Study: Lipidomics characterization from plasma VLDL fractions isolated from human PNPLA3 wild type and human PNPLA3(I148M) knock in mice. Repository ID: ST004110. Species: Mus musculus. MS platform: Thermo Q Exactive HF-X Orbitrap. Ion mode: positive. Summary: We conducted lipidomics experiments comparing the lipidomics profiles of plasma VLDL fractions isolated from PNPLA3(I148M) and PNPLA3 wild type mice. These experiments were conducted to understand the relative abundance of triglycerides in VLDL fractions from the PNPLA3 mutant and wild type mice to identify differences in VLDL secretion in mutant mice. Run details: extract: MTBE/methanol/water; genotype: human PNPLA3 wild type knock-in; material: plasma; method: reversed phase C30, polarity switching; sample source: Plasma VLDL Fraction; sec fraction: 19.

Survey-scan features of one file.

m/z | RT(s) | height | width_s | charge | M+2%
952.752 | 1220 | 6.1e5 | 9 | - | -
277.238 | 1220 | 6.1e5 | 108 | - | -
730.763 | 1220 | 5.0e5 | 13 | - | -
299.182 | 1220 | 5.0e5 | 105 | - | -
1266.138 | 1220 | 4.5e5 | 10 | - | -
217.935 | 1220 | 4.1e5 | 7 | - | -
659.645 | 1220 | 3.9e5 | 31 | - | -
270.243 | 1220 | 3.7e5 | 72 | - | -
701.582 | 1220 | 3.3e5 | 9 | - | -
871.707 | 1220 | 3.2e5 | 6 | - | -
773.727 | 1220 | 3.2e5 | 7 | - | -
644.495 | 1220 | 3.2e5 | 15 | - | -
997.804 | 1221 | 9.0e5 | 10 | - | -
1041.823 | 1221 | 7.1e5 | 5 | 1 | -
915.685 | 1221 | 4.8e5 | 7 | - | -
547.472 | 1221 | 3.5e5 | 10 | - | -
260.135 | 1221 | 3.3e5 | 13 | - | -
949.727 | 1222 | 1.2e6 | 6 | 1 | -
780.707 | 1222 | 1.1e6 | 17 | - | -
1015.811 | 1222 | 8.3e5 | 5 | 1 | -
244.191 | 1222 | 6.9e5 | 52 | - | -
224.849 | 1222 | 5.5e5 | 15 | - | -
277.128 | 1222 | 5.0e5 | 23 | - | -
319.172 | 1222 | 4.1e5 | 65 | - | -
765.719 | 1222 | 3.8e5 | 48 | - | -
223.684 | 1222 | 3.3e5 | 10 | - | -
295.187 | 1222 | 3.0e5 | 7 | - | -
1240.855 | 1223 | 4.9e5 | 4 | 1 | -
652.643 | 1223 | 4.2e5 | 42 | - | -
224.187 | 1224 | 9.1e5 | 11 | - | -
879.745 | 1224 | 6.4e5 | 7 | - | -
1636.451 | 1224 | 4.9e5 | 4 | - | -
671.681 | 1224 | 4.6e5 | 34 | - | -
279.106 | 1224 | 4.3e5 | 115 | - | -
953.798 | 1224 | 4.3e5 | 7 | - | -
339.139 | 1224 | 4.2e5 | 138 | - | -
224.445 | 1224 | 3.6e5 | 10 | - | -
719.731 | 1224 | 3.5e5 | 5 | - | -
917.699 | 1224 | 1.1e6 | 9 | 1 | -
746.660 | 1224 | 7.5e5 | 32 | - | -
1570.370 | 1224 | 7.4e5 | 5 | 1 | 68
939.812 | 1224 | 6.9e5 | 5 | 1 | -
224.438 | 1224 | 5.4e5 | 9 | - | -
1401.040 | 1224 | 4.9e5 | 3 | 1 | -
690.642 | 1224 | 4.5e5 | 43 | - | -
876.759 | 1224 | 4.2e5 | 17 | - | -
574.575 | 1224 | 3.6e5 | 53 | - | -
1528.420 | 1225 | 6.4e5 | 4 | 1 | -
1427.055 | 1225 | 4.1e5 | 4 | - | -
503.494 | 1225 | 3.6e5 | 5 | - | -
770.689 | 1225 | 3.4e5 | 9 | - | -
415.302 | 1225 | 2.7e5 | 5 | - | -
1637.451 | 1226 | 4.5e5 | 4 | - | -
537.506 | 1226 | 4.3e5 | 4 | - | -
256.175 | 1226 | 3.6e5 | 6 | - | -
621.598 | 1227 | 8.3e5 | 24 | - | -
873.694 | 1227 | 6.7e5 | 4 | - | -
272.155 | 1227 | 4.3e5 | 10 | - | -
1647.449 | 1228 | 1.1e6 | 4 | 1 | 89
353.154 | 1228 | 4.3e5 | 121 | - | -
269.064 | 1228 | 3.4e5 | 23 | - | -
411.351 | 1229 | 6.5e5 | 38 | - | -
331.112 | 1229 | 5.4e5 | 60 | - | -
657.665 | 1229 | 4.3e5 | 20 | - | -
624.611 | 1229 | 3.9e5 | 24 | - | -
244.165 | 1229 | 3.6e5 | 88 | - | -
236.691 | 1230 | 9.3e5 | 7 | - | -
967.716 | 1230 | 8.9e5 | 6 | - | -
631.614 | 1230 | 6.3e5 | 43 | - | -
236.942 | 1230 | 5.9e5 | 5 | - | -
677.659 | 1230 | 5.6e5 | 58 | - | -
263.125 | 1230 | 5.3e5 | 45 | - | -
205.145 | 1230 | 5.0e5 | 131 | - | -
619.640 | 1230 | 3.7e5 | 21 | - | -
227.100 | 1230 | 3.5e5 | 15 | - | -
854.731 | 1230 | 3.4e5 | 6 | - | -
229.166 | 1230 | 3.0e5 | 11 | - | -
234.097 | 1231 | 9.4e5 | 470 | - | -
999.814 | 1231 | 8.9e5 | 5 | - | -
1230.169 | 1231 | 8.2e5 | 5 | 1 | -
236.698 | 1231 | 8.2e5 | 5 | - | -
215.114 | 1231 | 7.3e5 | 68 | - | -
947.906 | 1231 | 7.1e5 | 12 | - | -
891.684 | 1231 | 6.8e5 | 10 | - | -
415.211 | 1231 | 6.0e5 | 13 | - | -
771.671 | 1231 | 5.8e5 | 17 | - | -
236.949 | 1231 | 5.3e5 | 4 | - | -
534.544 | 1231 | 5.1e5 | 30 | - | -
243.109 | 1231 | 4.5e5 | 28 | - | -
973.867 | 1231 | 1.2e6 | 5 | 1 | -
597.488 | 1231 | 1.2e6 | 5 | 1 | -
996.801 | 1231 | 1.1e6 | 5 | - | -
988.818 | 1231 | 9.0e5 | 5 | 1 | -
647.503 | 1231 | 8.8e5 | 6 | - | -
273.167 | 1231 | 8.8e5 | 371 | - | -
987.811 | 1231 | 7.8e5 | 7 | - | -
1273.121 | 1231 | 7.7e5 | 5 | - | -
217.684 | 1231 | 7.4e5 | 7 | - | -
718.645 | 1231 | 7.4e5 | 13 | - | -
359.167 | 1231 | 7.1e5 | 20 | - | -
